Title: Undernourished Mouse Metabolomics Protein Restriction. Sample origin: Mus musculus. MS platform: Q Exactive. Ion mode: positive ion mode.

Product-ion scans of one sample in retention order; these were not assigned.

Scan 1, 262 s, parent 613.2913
S [20-100%]	126.024, 209.134, 319.247, 337.256, 462.273, 480.284, 498.294
M [5-20%]	95.087, 157.104, 185.135, 199.150, 213.167, 227.145, 516.306

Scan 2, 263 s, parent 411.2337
S [20-100%]	138.093, 180.104
M [5-20%]	107.051, 108.082, 120.082, 168.104, 274.147, 305.190
W [0-5%]	162.094, 411.233

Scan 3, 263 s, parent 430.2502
S [20-100%]	81.071, 84.082, 99.045, 115.041, 123.119, 159.067, 216.126, 430.249
M [5-20%]	87.045, 102.093, 183.236, 200.178, 203.116
W [0-5%]	72.082

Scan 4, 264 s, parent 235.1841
S [20-100%]	86.098, 235.183
M [5-20%]	95.051, 123.046, 141.056
W [0-5%]	55.019, 58.066, 67.055, 107.051, 129.056

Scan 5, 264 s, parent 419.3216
S [20-100%]	57.071, 71.086, 85.102, 149.025
M [5-20%]	67.939, 120.977, 127.150, 361.957, 380.367
W [0-5%]	67.911, 343.862, 350.021

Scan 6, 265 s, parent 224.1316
S [20-100%]	79.055, 93.071, 121.066, 165.057, 224.131
M [5-20%]	58.066, 60.082, 91.055, 119.051
W [0-5%]	95.050, 105.046, 113.965, 155.977, 159.971

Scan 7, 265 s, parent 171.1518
S [20-100%]	55.055, 69.071, 72.045, 83.087, 89.072, 93.071, 111.082, 125.098, 171.151
M [5-20%]	89.941, 107.087, 130.968, 148.979, 153.093

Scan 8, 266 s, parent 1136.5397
S [20-100%]	70.066, 72.082, 86.097, 127.088, 155.083, 284.128
M [5-20%]	84.046, 102.056, 141.104, 186.126, 256.132, 369.217
W [0-5%]	266.155, 397.213

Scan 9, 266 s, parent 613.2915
S [20-100%]	126.024, 209.136, 337.256, 462.274, 480.286, 498.296, 516.303
M [5-20%]	119.087, 159.119, 185.135, 208.067, 213.166, 227.146, 319.247

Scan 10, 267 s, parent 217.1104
S [20-100%]	55.055, 83.050, 111.046, 155.072, 173.083, 217.110
M [5-20%]	89.061, 99.045, 101.061, 127.077, 129.056, 199.099
W [0-5%]	113.061, 115.043

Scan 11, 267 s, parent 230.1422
S [20-100%]	81.071, 99.082, 109.103, 230.141
M [5-20%]	67.055, 69.071, 76.040, 86.098, 99.045, 155.073, 166.089, 173.119, 184.099, 212.131

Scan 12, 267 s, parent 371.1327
S [20-100%]	166.089
M [5-20%]	106.067, 148.078, 291.174
W [0-5%]	164.073, 167.036, 228.035, 273.163

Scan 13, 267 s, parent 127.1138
S [20-100%]	57.035, 109.103, 127.114
M [5-20%]	67.055, 81.071, 109.066
W [0-5%]	71.050, 79.055

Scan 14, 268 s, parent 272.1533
S [20-100%]	111.046, 167.109, 255.126
M [5-20%]	109.066, 121.103, 123.118, 139.114, 149.098, 209.120, 219.104, 237.115, 272.153
W [0-5%]	85.030, 191.109

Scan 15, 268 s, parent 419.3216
S [20-100%]	57.071, 71.086, 85.102, 149.025
M [5-20%]	127.151, 308.284, 389.177

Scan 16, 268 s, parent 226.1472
S [20-100%]	67.055, 76.040, 81.071, 109.103, 123.119
M [5-20%]	69.071, 107.087, 116.974, 117.981, 133.103, 151.114, 161.971, 180.141, 226.146

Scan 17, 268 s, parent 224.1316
S [20-100%]	79.055, 93.071, 165.057, 224.131
M [5-20%]	58.066, 60.082, 91.055, 95.050, 119.051, 121.067
W [0-5%]	105.046, 113.965, 155.977, 159.971

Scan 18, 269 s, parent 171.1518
S [20-100%]	55.055, 72.045, 83.087, 89.072, 111.082, 125.098, 148.979, 171.151
M [5-20%]	69.071, 89.941, 93.071, 107.087, 130.968, 153.093

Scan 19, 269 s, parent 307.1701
S [20-100%]	124.077, 136.077, 138.093, 164.073, 182.084
M [5-20%]	55.055, 79.055, 81.071, 152.073, 166.088, 184.100, 307.170
W [0-5%]	126.093, 289.160

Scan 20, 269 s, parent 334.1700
S [20-100%]	107.051, 133.067, 145.067, 187.078, 281.121
M [5-20%]	97.066, 101.061, 105.071, 109.066, 159.082, 161.062, 179.073, 205.089, 263.110

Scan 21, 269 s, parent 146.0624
S [20-100%]	118.067, 146.062
M [5-20%]	91.055
W [0-5%]	117.059, 123.966

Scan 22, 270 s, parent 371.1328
S [20-100%]	148.078, 166.089
M [5-20%]	106.067, 291.174
W [0-5%]	107.074, 228.034, 273.163

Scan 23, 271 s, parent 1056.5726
S [20-100%]	70.066, 127.088, 155.084, 284.128
M [5-20%]	72.082, 84.046, 86.098, 102.056, 197.131, 256.132, 369.218, 397.212, 843.458
W [0-5%]	186.126

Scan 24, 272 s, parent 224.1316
S [20-100%]	79.055, 93.071, 121.066, 165.057, 224.131
M [5-20%]	58.066, 60.082, 91.055, 113.965, 119.051
W [0-5%]	77.039, 95.050, 155.977, 159.971

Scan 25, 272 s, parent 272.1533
S [20-100%]	111.045, 167.109, 255.126
M [5-20%]	81.071, 109.066, 121.103, 123.118, 139.113, 149.099, 191.109, 209.120, 219.104, 237.115, 272.153

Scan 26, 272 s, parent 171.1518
S [20-100%]	55.055, 72.045, 83.087, 89.072, 111.082, 125.098, 171.151
M [5-20%]	69.071, 89.941, 93.071, 107.087, 107.952, 130.968, 148.979

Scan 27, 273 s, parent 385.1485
S [20-100%]	124.077, 180.104, 303.174
M [5-20%]	120.082, 138.093
W [0-5%]	96.082, 121.090, 162.094

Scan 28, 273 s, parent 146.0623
S [20-100%]	118.067, 146.062
M [5-20%]	91.055
W [0-5%]	117.059

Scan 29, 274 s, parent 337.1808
S [20-100%]	136.078, 164.073, 182.084
M [5-20%]	97.066, 99.045, 101.061, 123.082, 124.078
W [0-5%]	79.055, 81.071, 96.082, 115.077, 124.086, 169.088

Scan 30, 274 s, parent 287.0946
S [20-100%]	147.046, 167.036, 287.095
M [5-20%]	81.071, 91.055, 119.051, 121.067, 123.118, 130.067, 197.183, 285.150

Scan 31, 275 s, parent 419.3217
S [20-100%]	57.071, 71.087, 85.102, 149.025
M [5-20%]	81.112, 113.150, 121.030, 127.149, 355.424
W [0-5%]	61.054, 84.081

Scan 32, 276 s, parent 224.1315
S [20-100%]	79.055, 91.056, 93.071, 121.067, 165.057, 224.131
M [5-20%]	58.066, 59.050, 60.082, 73.066, 95.051, 119.051
W [0-5%]	105.046, 113.965

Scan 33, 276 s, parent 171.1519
S [20-100%]	55.055, 72.045, 83.087, 89.072, 111.082, 148.979, 171.151
M [5-20%]	69.071, 89.941, 93.071, 107.087, 125.098, 130.968
W [0-5%]	71.931

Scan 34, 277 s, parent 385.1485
S [20-100%]	124.077, 180.104, 303.174
M [5-20%]	120.082, 138.093
W [0-5%]	121.090, 134.098, 162.093

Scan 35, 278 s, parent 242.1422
S [20-100%]	83.050, 139.114, 167.109
M [5-20%]	69.035, 69.071, 79.055, 93.071, 107.087, 111.046, 121.103, 140.072, 149.098, 168.068, 183.104

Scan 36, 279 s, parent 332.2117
S [20-100%]	130.067, 144.083
M [5-20%]	97.066, 99.045, 101.061, 109.066, 111.082, 113.061, 188.073, 193.125, 205.100, 217.099, 239.131, 259.135

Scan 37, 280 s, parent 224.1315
S [20-100%]	73.066, 79.055, 91.055, 93.071, 121.066, 165.057, 224.131
M [5-20%]	58.066, 60.082, 119.051
W [0-5%]	59.050, 77.040, 95.050, 131.108

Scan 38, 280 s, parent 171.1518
S [20-100%]	55.055, 72.045, 83.087, 89.072, 111.082, 171.151
M [5-20%]	69.071, 89.941, 93.071, 107.952, 125.098, 130.968, 148.979, 153.093

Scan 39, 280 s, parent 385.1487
S [20-100%]	124.077, 180.104, 303.174
M [5-20%]	120.082, 138.093
W [0-5%]	81.071, 96.082, 121.090, 134.098, 162.094, 243.153

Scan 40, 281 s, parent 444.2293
S [20-100%]	151.077, 247.136, 265.147
M [5-20%]	85.030
W [0-5%]	123.082, 175.078, 203.109, 229.126

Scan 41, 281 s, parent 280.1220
S [20-100%]	86.098, 132.104, 149.025, 160.041
M [5-20%]	121.030, 150.029, 216.104, 220.063, 234.116
W [0-5%]	69.071, 148.041, 201.048, 202.052, 262.110

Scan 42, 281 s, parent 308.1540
S [20-100%]	137.062, 233.120, 308.154
M [5-20%]	69.071, 76.040, 81.071, 97.066, 109.066, 172.099, 189.094, 215.111
W [0-5%]	51.078, 126.093, 233.142

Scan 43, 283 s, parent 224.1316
S [20-100%]	93.071, 121.066, 165.057, 224.131
M [5-20%]	58.066, 60.082, 73.066, 79.055, 91.055, 113.965, 119.051
W [0-5%]	95.050, 159.971, 200.976

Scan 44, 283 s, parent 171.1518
S [20-100%]	55.055, 72.045, 83.087, 89.072, 171.151
M [5-20%]	89.941, 93.071, 107.087, 111.082, 125.098, 130.968, 148.979
W [0-5%]	69.071, 153.093

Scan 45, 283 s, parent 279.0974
S [20-100%]	149.025, 201.049, 219.060, 279.097
M [5-20%]	173.054
W [0-5%]	57.071, 95.050, 126.836, 177.896

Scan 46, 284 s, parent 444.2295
S [20-100%]	151.077, 247.136, 265.147
M [5-20%]	85.030
W [0-5%]	69.035, 123.081, 229.125, 335.813

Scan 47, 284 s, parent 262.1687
S [20-100%]	57.034, 99.082, 113.061, 127.077
M [5-20%]	71.050, 81.071, 99.045, 109.066, 111.082, 121.103, 167.109, 185.119, 227.130, 244.194

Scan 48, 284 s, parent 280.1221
S [20-100%]	86.098, 132.104, 149.025, 160.041
M [5-20%]	69.071, 121.030, 150.028, 202.053, 216.105, 220.064
W [0-5%]	115.078, 201.050, 202.776, 234.115

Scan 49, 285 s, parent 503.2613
S [20-100%]	107.051, 138.093, 272.131
M [5-20%]	154.088, 254.121, 260.131, 366.175, 503.259
W [0-5%]	79.055, 120.083, 166.089, 200.110, 212.109, 397.218

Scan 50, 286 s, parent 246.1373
S [20-100%]	81.071, 107.087, 109.066, 123.119, 135.082, 169.088, 183.141, 193.125, 211.136, 229.146
M [5-20%]	85.066, 123.082, 165.130, 229.110

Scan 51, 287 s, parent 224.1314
S [20-100%]	93.071, 165.057, 224.131
M [5-20%]	58.066, 60.082, 79.055, 91.055, 119.051, 121.066
W [0-5%]	95.050, 105.046, 113.965, 159.970, 200.975

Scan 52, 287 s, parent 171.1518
S [20-100%]	55.055, 72.045, 83.087, 89.072, 171.151
M [5-20%]	89.941, 93.071, 107.952, 111.082, 125.098, 130.968, 148.979
W [0-5%]	107.087, 153.093

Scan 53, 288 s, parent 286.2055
S [20-100%]	85.030, 286.205
M [5-20%]	60.082, 227.130
W [0-5%]	55.055, 97.102, 111.046, 123.119, 125.098, 135.083, 144.105, 155.073, 231.982, 251.133

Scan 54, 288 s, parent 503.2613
S [20-100%]	107.051, 138.093, 272.131, 366.175
M [5-20%]	154.088, 254.120, 260.132, 503.260
W [0-5%]	79.055, 94.066, 120.082, 200.110, 212.110, 257.108

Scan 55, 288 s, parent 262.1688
S [20-100%]	57.034, 99.082, 113.061, 127.077
M [5-20%]	69.071, 81.071, 83.050, 99.045, 109.066, 125.098, 130.970, 185.120, 227.131

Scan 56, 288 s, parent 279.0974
S [20-100%]	149.025, 201.049, 219.060, 279.097
W [0-5%]	57.071, 69.071, 72.890, 74.049, 81.071, 115.077, 145.902, 149.052, 173.054

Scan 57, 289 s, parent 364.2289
S [20-100%]	148.078, 166.089, 194.084, 301.158, 319.170
M [5-20%]	95.087, 97.066, 106.067, 120.082, 123.083, 124.078, 176.073, 273.164, 291.173

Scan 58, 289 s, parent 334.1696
S [20-100%]	179.073, 203.109, 231.142, 259.136
M [5-20%]	55.055, 95.087, 97.066, 99.046, 101.061, 109.066, 111.046, 113.061, 189.093, 217.125

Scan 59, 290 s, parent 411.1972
S [20-100%]	117.035, 145.030, 147.046, 177.057, 235.147, 265.158
M [5-20%]	72.082, 89.040, 91.056, 119.051, 149.061, 411.195
W [0-5%]	111.925, 146.053

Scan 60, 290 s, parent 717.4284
S [20-100%]	70.066, 72.082, 86.098, 120.082, 185.167, 213.163, 229.158
M [5-20%]	132.104, 277.122, 360.232, 461.282, 489.276
W [0-5%]	219.154, 717.422

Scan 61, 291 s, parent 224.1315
S [20-100%]	79.055, 93.071, 121.066, 165.057, 224.131
M [5-20%]	58.066, 60.082, 91.055, 119.051, 200.975
W [0-5%]	95.050, 113.966, 155.978, 159.971

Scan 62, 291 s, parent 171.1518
S [20-100%]	55.055, 72.045, 83.087, 89.072, 171.152
M [5-20%]	89.941, 93.072, 107.952, 111.082, 125.097, 130.968, 148.979, 153.093
W [0-5%]	69.071

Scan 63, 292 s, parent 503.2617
S [20-100%]	107.051, 138.093, 272.132, 366.174
M [5-20%]	154.088, 260.132, 503.265
W [0-5%]	79.055, 94.067, 200.110, 254.121, 257.109, 277.735, 397.217

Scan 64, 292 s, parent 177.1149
S [20-100%]	103.040
M [5-20%]	57.071, 75.045, 128.952
W [0-5%]	55.055, 55.935, 59.050, 149.025

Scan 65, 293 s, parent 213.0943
S [20-100%]	88.077, 91.055, 119.051, 213.094
M [5-20%]	67.055, 93.071, 95.050, 107.051, 109.066, 111.082, 135.119, 137.062, 152.065, 167.088

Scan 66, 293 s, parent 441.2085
S [20-100%]	117.035, 145.030, 177.057, 265.158
M [5-20%]	149.062, 441.207
W [0-5%]	72.082, 89.040, 248.131, 291.138

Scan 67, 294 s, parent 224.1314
S [20-100%]	79.055, 91.055, 93.071, 165.057, 224.131
M [5-20%]	58.066, 60.082, 113.965, 119.051, 121.067
W [0-5%]	53.040, 95.050, 105.046, 200.975

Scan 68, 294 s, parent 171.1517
S [20-100%]	55.055, 72.045, 83.087, 89.072, 171.151
M [5-20%]	89.941, 93.071, 107.952, 111.082, 125.098, 130.968, 148.979, 153.093
W [0-5%]	107.087

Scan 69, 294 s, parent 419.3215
S [20-100%]	57.071, 71.087, 85.102, 149.025
M [5-20%]	182.059, 239.085, 355.998, 401.286

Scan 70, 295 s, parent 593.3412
S [20-100%]	285.164, 343.170, 344.177, 593.341
M [5-20%]	136.078, 164.073, 211.126, 212.134, 225.142, 270.140, 271.148, 345.176, 468.255, 469.262

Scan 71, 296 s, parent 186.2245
S [20-100%]	186.224
M [5-20%]	57.071, 74.097, 100.969, 115.956, 118.969, 119.977, 130.161
W [0-5%]	55.935, 59.941, 116.953, 116.964, 117.961, 163.943

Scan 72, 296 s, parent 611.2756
S [20-100%]	126.024, 208.067, 227.146, 335.241, 460.258, 478.268, 496.279, 514.290, 531.314
M [5-20%]	157.104, 169.103, 209.134, 317.230, 353.252

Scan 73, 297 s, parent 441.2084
S [20-100%]	117.035, 145.030, 177.057, 265.158
M [5-20%]	89.040, 149.062, 441.207
W [0-5%]	248.131, 291.137

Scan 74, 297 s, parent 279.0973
S [20-100%]	149.025, 201.049, 219.060, 279.097
W [0-5%]	57.071, 95.963, 98.022, 99.901, 139.103, 173.054, 204.047, 205.866

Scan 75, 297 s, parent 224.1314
S [20-100%]	79.055, 93.071, 121.067, 165.057, 224.131
M [5-20%]	58.066, 60.082, 91.055, 113.965, 119.051
W [0-5%]	95.050, 105.047, 155.977, 200.975

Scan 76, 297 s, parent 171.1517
S [20-100%]	55.055, 72.045, 83.087, 89.072, 171.152
M [5-20%]	83.014, 89.941, 107.952, 111.082, 125.098, 130.968, 148.979, 153.093
W [0-5%]	69.071

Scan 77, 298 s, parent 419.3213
S [20-100%]	57.071, 71.087, 85.102, 149.025
M [5-20%]	127.150, 213.946, 228.807, 353.664, 368.274, 381.214

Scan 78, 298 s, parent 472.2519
S [20-100%]	180.104, 303.174, 347.164
M [5-20%]	108.046, 124.077, 138.093, 472.251
W [0-5%]	86.097, 120.082, 168.068

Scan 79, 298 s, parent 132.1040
S [20-100%]	86.098, 88.005
M [5-20%]	69.071, 89.003, 97.011
W [0-5%]	98.009, 115.966, 117.961, 132.104

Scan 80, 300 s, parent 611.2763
S [20-100%]	126.024, 208.067, 317.230, 335.241, 460.259, 478.269, 496.280, 514.291, 531.316
M [5-20%]	209.135, 211.150, 227.146, 235.152, 353.250

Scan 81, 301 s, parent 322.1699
S [20-100%]	151.077, 247.136
M [5-20%]	95.087, 123.082, 322.169
W [0-5%]	55.055, 67.055, 76.040, 81.071, 97.066, 138.093, 184.100, 227.199, 229.125

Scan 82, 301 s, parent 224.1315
S [20-100%]	79.055, 93.071, 121.066, 165.057, 224.131
M [5-20%]	58.066, 60.082, 91.056, 95.050, 113.965, 119.051
W [0-5%]	105.046, 141.960, 159.972

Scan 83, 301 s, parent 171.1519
S [20-100%]	55.055, 72.045, 83.087, 89.072, 171.151
M [5-20%]	89.941, 111.082, 125.098, 130.968, 148.979
W [0-5%]	69.071, 79.055, 93.071, 107.087

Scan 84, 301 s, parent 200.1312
S [20-100%]	55.055, 76.040, 83.087, 97.103, 125.098, 128.952, 200.131
M [5-20%]	55.935, 67.055, 69.071, 81.071, 135.947, 146.963, 158.963

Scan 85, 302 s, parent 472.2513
S [20-100%]	180.104, 347.165
M [5-20%]	108.046, 124.077, 138.093, 168.068, 303.174, 472.251
W [0-5%]	120.082, 162.094

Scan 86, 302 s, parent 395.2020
S [20-100%]	124.078, 212.110, 226.126, 271.124, 272.132, 395.201
M [5-20%]	120.082, 197.086, 198.094, 211.103, 254.121, 255.092, 270.115
W [0-5%]	179.231

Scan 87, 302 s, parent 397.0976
S [20-100%]	113.025, 125.025, 153.020, 165.021, 277.038, 397.097
M [5-20%]	97.030, 147.046, 183.031, 272.129, 273.079, 273.133
W [0-5%]	167.037, 198.094

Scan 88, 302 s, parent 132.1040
S [20-100%]	86.098
M [5-20%]	69.071, 88.005, 89.003, 97.011
W [0-5%]	98.009, 132.104

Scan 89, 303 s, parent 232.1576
S [20-100%]	97.066, 99.045
M [5-20%]	55.055, 57.034, 59.050, 69.071, 79.055, 95.087, 101.061, 109.103, 115.077, 123.082, 137.098, 157.088

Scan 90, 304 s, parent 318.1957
S [20-100%]	97.066, 99.045, 157.088
M [5-20%]	57.034, 73.066, 95.087, 101.061, 109.066, 111.046, 115.077, 123.082, 125.061, 247.173, 318.195

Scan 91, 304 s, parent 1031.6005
S [20-100%]	126.024, 462.273, 480.283
M [5-20%]	70.066, 86.098, 95.087, 105.071, 108.013, 147.119, 159.119, 173.134, 337.256, 355.269, 498.299
